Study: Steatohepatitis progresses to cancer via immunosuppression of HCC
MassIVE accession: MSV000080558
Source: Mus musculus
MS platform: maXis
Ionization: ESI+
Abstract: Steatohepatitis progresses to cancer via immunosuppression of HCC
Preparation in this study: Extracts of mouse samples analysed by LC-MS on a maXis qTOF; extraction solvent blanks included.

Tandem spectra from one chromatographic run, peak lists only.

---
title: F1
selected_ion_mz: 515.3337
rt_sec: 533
ms2:
  - [515.335, 1.00]
  - [341.307, 0.68]
  - [513.358, 0.17]
  - [513.317, 0.15]
  - [342.315, 0.11]
  - [226.106, 0.07]
  - [147.117, 0.06]
  - [513.275, 0.06]
  - [224.094, 0.06]
  - [98.982, 0.05]
  - [500.381, 0.05]
  - [414.762, 0.05]
  - [508.357, 0.05]
  - [127.146, 0.05]
  - [473.379, 0.05]
  - [480.298, 0.05]
  - [513.418, 0.05]
  - [155.005, 0.05]
  - [175.150, 0.05]
  - [456.261, 0.05]
  - [229.047, 0.05]
  - [273.145, 0.05]
  - [373.225, 0.05]
  - [338.260, 0.04]
  - [495.305, 0.04]
  - [512.305, 0.04]
  - [285.291, 0.04]
  - [285.166, 0.04]

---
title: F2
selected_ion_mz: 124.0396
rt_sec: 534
ms2:
  - [124.040, 1.00]
  - [78.034, 0.03]

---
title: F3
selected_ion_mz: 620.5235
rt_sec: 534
ms2:
  - [321.242, 1.00]
  - [322.273, 0.22]
  - [322.247, 0.19]
  - [323.278, 0.05]
  - [323.246, 0.04]
  - [618.395, 0.04]
  - [617.400, 0.04]

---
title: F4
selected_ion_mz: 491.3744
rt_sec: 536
ms2:
  - [489.357, 1.00]
  - [341.310, 0.72]
  - [133.087, 0.37]
  - [195.141, 0.37]
  - [392.758, 0.35]
  - [249.191, 0.33]
  - [223.167, 0.30]
  - [473.354, 0.30]
  - [475.386, 0.30]
  - [305.251, 0.29]
  - [488.380, 0.28]
  - [489.308, 0.28]
  - [121.104, 0.26]
  - [155.012, 0.26]
  - [474.365, 0.24]
  - [320.333, 0.24]
  - [127.075, 0.23]
  - [159.124, 0.23]
  - [488.340, 0.22]
  - [489.261, 0.22]
  - [121.069, 0.22]
  - [189.130, 0.22]
  - [382.047, 0.21]
  - [277.217, 0.20]
  - [87.041, 0.20]
  - [237.148, 0.20]
  - [265.260, 0.19]
  - [471.356, 0.19]

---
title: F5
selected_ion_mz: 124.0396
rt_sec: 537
ms2:
  - [124.040, 1.00]
  - [97.077, 0.02]

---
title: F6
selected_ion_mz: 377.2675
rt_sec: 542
ms2:
  - [377.266, 1.00]
  - [375.262, 0.12]
  - [337.205, 0.09]
  - [131.001, 0.06]
  - [374.759, 0.06]
  - [338.209, 0.03]
  - [375.765, 0.03]
  - [195.124, 0.03]
  - [81.068, 0.02]
  - [161.132, 0.02]
  - [175.151, 0.02]
  - [246.152, 0.02]
  - [357.270, 0.02]
  - [189.171, 0.02]
  - [370.221, 0.02]
  - [166.078, 0.02]
  - [202.174, 0.02]
  - [93.066, 0.02]
  - [151.074, 0.02]
  - [167.010, 0.02]
  - [112.028, 0.02]
  - [99.079, 0.02]
  - [181.084, 0.02]
  - [133.103, 0.02]
  - [149.015, 0.02]
  - [206.129, 0.02]
  - [264.285, 0.01]
  - [348.159, 0.01]

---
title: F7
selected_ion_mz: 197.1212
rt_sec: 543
ms2:
  - [149.014, 1.00]
  - [167.024, 0.44]
  - [79.054, 0.25]
  - [95.084, 0.24]
  - [130.999, 0.23]
  - [81.070, 0.21]
  - [121.102, 0.20]
  - [93.069, 0.16]
  - [168.026, 0.15]
  - [150.135, 0.15]
  - [98.974, 0.14]
  - [123.113, 0.12]
  - [190.988, 0.10]
  - [86.974, 0.10]
  - [116.986, 0.10]
  - [123.097, 0.09]
  - [137.096, 0.07]
  - [172.984, 0.07]
  - [185.038, 0.07]
  - [118.999, 0.06]
  - [168.958, 0.06]
  - [109.101, 0.05]

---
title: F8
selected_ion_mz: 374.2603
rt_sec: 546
ms2:
  - [374.264, 1.00]
  - [337.206, 0.34]
  - [149.013, 0.26]
  - [243.152, 0.16]
  - [245.224, 0.12]
  - [131.004, 0.10]
  - [153.130, 0.09]
  - [206.136, 0.09]
  - [264.247, 0.09]
  - [229.127, 0.08]
  - [319.196, 0.08]
  - [355.229, 0.08]
  - [95.087, 0.07]
  - [355.262, 0.07]
  - [88.021, 0.07]
  - [244.149, 0.07]
  - [341.208, 0.07]
  - [112.028, 0.06]
  - [124.122, 0.06]
  - [328.812, 0.06]
  - [201.171, 0.06]
  - [255.234, 0.06]
  - [303.146, 0.06]
  - [83.083, 0.06]
  - [197.124, 0.06]
  - [267.234, 0.06]
  - [317.236, 0.06]
  - [206.110, 0.06]

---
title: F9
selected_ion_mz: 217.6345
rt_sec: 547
ms2:
  - [197.123, 1.00]
  - [206.128, 0.95]
  - [149.013, 0.67]
  - [167.023, 0.65]
  - [131.002, 0.60]
  - [123.079, 0.22]
  - [197.800, 0.18]
  - [167.000, 0.15]
  - [182.124, 0.15]
  - [169.126, 0.14]
  - [177.129, 0.14]
  - [197.096, 0.12]
  - [204.134, 0.12]
  - [97.099, 0.12]
  - [159.116, 0.12]
  - [165.163, 0.11]
  - [150.014, 0.11]
  - [166.982, 0.10]
  - [107.078, 0.10]
  - [109.104, 0.10]
  - [132.006, 0.10]
  - [133.001, 0.09]
  - [135.120, 0.09]
  - [82.980, 0.09]
  - [207.182, 0.09]
  - [147.067, 0.08]
  - [151.943, 0.08]
  - [107.115, 0.07]

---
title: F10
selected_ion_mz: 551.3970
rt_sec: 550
ms2:
  - [374.262, 1.00]
  - [374.762, 0.36]
  - [337.207, 0.23]
  - [551.398, 0.16]
  - [319.197, 0.10]
  - [375.262, 0.09]
  - [206.123, 0.09]
  - [197.120, 0.06]
  - [149.012, 0.06]
  - [549.415, 0.06]
  - [548.372, 0.06]
  - [549.377, 0.05]
  - [338.212, 0.05]
  - [393.232, 0.04]
  - [243.145, 0.04]
  - [81.069, 0.04]
  - [83.085, 0.03]
  - [355.225, 0.03]
  - [223.048, 0.03]
  - [313.258, 0.03]
  - [531.369, 0.02]
  - [413.325, 0.02]
  - [157.129, 0.02]
  - [149.098, 0.02]
  - [533.379, 0.02]

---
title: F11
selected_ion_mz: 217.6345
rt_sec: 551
ms2:
  - [206.126, 1.00]
  - [197.123, 0.77]
  - [149.013, 0.59]
  - [167.024, 0.25]
  - [131.001, 0.25]
  - [215.129, 0.15]
  - [81.069, 0.13]
  - [95.090, 0.09]
  - [123.115, 0.09]
  - [112.986, 0.08]
  - [91.055, 0.07]
  - [109.099, 0.06]
  - [206.050, 0.05]
  - [116.989, 0.04]
  - [197.793, 0.04]
  - [107.088, 0.04]
  - [148.966, 0.03]
  - [175.148, 0.03]
  - [176.120, 0.03]
  - [201.029, 0.03]
  - [80.946, 0.03]
  - [150.015, 0.03]
  - [179.116, 0.03]
  - [82.072, 0.03]
  - [178.174, 0.03]
  - [207.125, 0.03]
  - [82.979, 0.03]
  - [156.083, 0.03]

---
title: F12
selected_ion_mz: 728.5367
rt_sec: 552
ms2:
  - [377.267, 1.00]
  - [374.260, 0.33]
  - [378.271, 0.19]
  - [374.763, 0.19]
  - [551.398, 0.13]
  - [551.904, 0.11]
  - [337.207, 0.08]
  - [552.404, 0.04]
  - [375.263, 0.04]
  - [725.453, 0.03]
  - [338.213, 0.03]
  - [319.196, 0.03]
